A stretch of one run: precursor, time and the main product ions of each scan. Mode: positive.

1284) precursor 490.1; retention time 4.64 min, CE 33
m/z | int
--- | ---
473.2 | 100

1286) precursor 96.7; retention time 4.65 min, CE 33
m/z | int
--- | ---
95.9 | 100
96.9 | 56

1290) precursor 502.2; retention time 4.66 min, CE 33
m/z | int
--- | ---
163.1 | 3
171.0 | 3
173.0 | 4
185.1 | 3
191.1 | 4
199.2 | 4
203.3 | 6
213.2 | 6
227.2 | 5
229.2 | 5
243.3 | 3
259.2 | 13
269.3 | 85
287.2 | 100
304.5 | 4
305.3 | 5
395.5 | 4
413.4 | 7
431.4 | 19
449.2 | 55
466.3 | 3
484.1 | 25

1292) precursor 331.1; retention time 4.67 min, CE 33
m/z | int
--- | ---
122.0 | 7
193.2 | 5
225.4 | 9
253.0 | 4
257.2 | 19
258.3 | 4
259.2 | 5
267.3 | 4
268.6 | 4
284.2 | 10
285.1 | 14
287.3 | 4
294.6 | 8
295.3 | 15
296.3 | 4
298.3 | 14
299.3 | 9
302.3 | 5
312.4 | 55
313.3 | 100
314.2 | 100
316.3 | 4

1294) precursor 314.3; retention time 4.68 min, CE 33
m/z | int
--- | ---
133.0 | 6
134.0 | 39
135.0 | 55
192.1 | 100
193.1 | 41
194.1 | 5
282.2 | 3

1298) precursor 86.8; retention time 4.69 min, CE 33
m/z | int
--- | ---
69.0 | 1
86.9 | 100

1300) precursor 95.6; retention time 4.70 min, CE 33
m/z | int
--- | ---
95.0 | 39
95.9 | 100

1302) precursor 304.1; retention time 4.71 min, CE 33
m/z | int
--- | ---
118.0 | 3
199.1 | 17
285.4 | 8
286.0 | 6
286.8 | 100

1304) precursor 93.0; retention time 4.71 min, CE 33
m/z | int
--- | ---
60.9 | 64
92.8 | 100

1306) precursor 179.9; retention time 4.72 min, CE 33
m/z | int
--- | ---
131.9 | 27
132.9 | 82
134.0 | 37
135.1 | 3
137.0 | 3
144.8 | 2
146.9 | 5
147.8 | 7
150.9 | 11
152.1 | 4
161.0 | 10
162.1 | 14
162.9 | 100
180.2 | 3

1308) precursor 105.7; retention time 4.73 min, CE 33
m/z | int
--- | ---
60.0 | 2
72.9 | 3
77.0 | 1
86.9 | 1
88.0 | 5
88.9 | 2
105.9 | 100

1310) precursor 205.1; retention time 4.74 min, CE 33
m/z | int
--- | ---
149.0 | 7
169.0 | 9
170.0 | 31
173.0 | 3
178.1 | 5
186.1 | 54
187.0 | 100
188.0 | 8

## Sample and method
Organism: Nicotiana tabacum
Method: LC-MS positive ion mode, Thermo LTQ
Material: leaf
Strain: White Burley
Project: M-CMV infected Nicotiana tabacum
Repository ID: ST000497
